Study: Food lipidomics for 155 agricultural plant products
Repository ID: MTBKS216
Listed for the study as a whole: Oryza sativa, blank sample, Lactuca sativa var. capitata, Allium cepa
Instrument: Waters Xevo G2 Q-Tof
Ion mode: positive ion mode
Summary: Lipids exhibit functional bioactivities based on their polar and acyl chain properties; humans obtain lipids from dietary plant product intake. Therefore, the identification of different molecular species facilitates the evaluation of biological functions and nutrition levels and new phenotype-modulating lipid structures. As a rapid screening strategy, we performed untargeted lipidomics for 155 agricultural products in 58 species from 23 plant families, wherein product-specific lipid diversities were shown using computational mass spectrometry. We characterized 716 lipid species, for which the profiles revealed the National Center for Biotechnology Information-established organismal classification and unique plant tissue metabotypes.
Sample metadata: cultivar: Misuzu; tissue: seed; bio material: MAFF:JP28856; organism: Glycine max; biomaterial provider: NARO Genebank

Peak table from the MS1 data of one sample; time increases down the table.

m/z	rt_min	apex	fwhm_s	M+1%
288.180	13.53	9.6e2	11	-
185.081	13.53	8.4e2	6	-
245.142	13.53	7.4e2	2	-
155.067	13.53	7.3e2	1	-
172.104	13.53	7.0e2	2	-
304.177	13.53	6.0e2	4	-
279.158	13.54	9.4e2	2	-
228.194	13.54	1.1e3	3	-
251.189	13.54	7.9e2	2	-
139.045	13.54	6.2e2	1	-
253.181	13.54	7.4e2	7	-
149.933	13.55	1.5e3	7	-
169.127	13.55	7.2e2	1	-
269.174	13.55	1.3e3	1	-
167.110	13.55	8.6e2	4	-
255.163	13.55	8.1e2	2	-
105.951	13.55	7.9e2	2	-
256.163	13.55	6.0e2	3	-
101.062	13.55	5.8e2	2	-
302.199	13.55	5.6e2	2	-
183.103	13.56	2.1e3	23	-
239.128	13.56	9.6e2	3	-
225.118	13.56	7.7e2	4	-
195.136	13.56	8.3e2	2	-
267.155	13.56	8.1e2	2	-
283.154	13.56	6.6e2	2	-
137.100	13.56	6.4e2	2	-
188.959	13.57	1.2e3	10	-
269.142	13.57	6.5e2	1	-
262.169	13.57	6.3e2	3	-
151.094	13.57	6.2e2	3	-
130.161	13.57	5.7e2	2	-
153.093	13.57	7.7e2	6	-
223.137	13.57	7.4e2	10	-
197.121	13.58	1.0e3	2	-
213.145	13.58	6.9e2	2	-
197.116	13.58	6.3e2	3	-
260.131	13.58	6.1e2	2	-
103.953	13.59	8.7e2	2	-
269.136	13.59	7.9e2	5	-
157.089	13.60	1.1e3	7	-
271.158	13.60	7.8e2	2	-
267.160	13.60	7.1e2	4	-
171.104	13.60	1.3e3	6	-
211.095	13.60	8.0e2	7	-
251.124	13.60	6.6e2	4	-
246.174	13.61	9.0e2	2	-
185.084	13.61	7.1e2	3	-
213.149	13.61	7.0e2	9	-
272.155	13.61	6.2e2	4	-
272.147	13.61	8.0e2	3	-
257.139	13.61	7.7e2	2	-
255.200	13.61	5.7e2	4	-
167.110	13.62	1.2e3	3	-
195.138	13.62	1.2e3	2	-
179.106	13.62	8.5e2	6	-
169.122	13.62	8.1e2	2	-
271.161	13.62	6.4e2	2	-
113.060	13.62	6.0e2	3	-
229.110	13.62	6.0e2	4	-
155.108	13.62	1.1e3	5	-
262.161	13.62	8.2e2	2	-
293.178	13.62	7.0e2	1	-
243.124	13.62	6.7e2	6	-
211.098	13.62	1.2e3	3	-
228.195	13.62	1.2e3	3	-
137.098	13.62	1.1e3	1	-
246.169	13.62	1.1e3	8	-
253.143	13.62	1.0e3	8	-
181.120	13.63	7.4e2	3	-
193.125	13.63	6.4e2	4	-
187.097	13.63	5.7e2	3	-
185.080	13.63	1.1e3	1	-
274.165	13.63	9.1e2	7	-
255.121	13.63	6.6e2	4	-
239.159	13.64	6.4e2	2	-
239.128	13.64	1.1e3	4	-
211.134	13.65	1.9e3	13	-
260.149	13.65	1.2e3	8	-
139.077	13.65	7.5e2	6	-
229.144	13.65	1.6e3	14	-
119.090	13.65	7.9e2	3	-
295.191	13.65	5.9e2	4	-
145.989	13.65	5.9e2	3	-
285.165	13.65	5.6e2	1	-
253.140	13.66	9.4e2	3	-
213.146	13.66	7.4e2	3	-
271.156	13.66	7.3e2	2	-
111.080	13.66	6.6e2	4	-
304.177	13.67	7.7e2	2	-
151.099	13.67	7.7e2	3	-
218.138	13.67	6.6e2	4	-
157.085	13.67	1.4e3	11	-
213.113	13.67	1.4e3	10	-
228.199	13.67	1.2e3	3	-
239.164	13.67	1.0e3	2	-
274.160	13.67	1.0e3	2	-
195.102	13.68	8.6e2	3	-
193.122	13.68	7.9e2	2	-
251.160	13.68	7.7e2	2	-
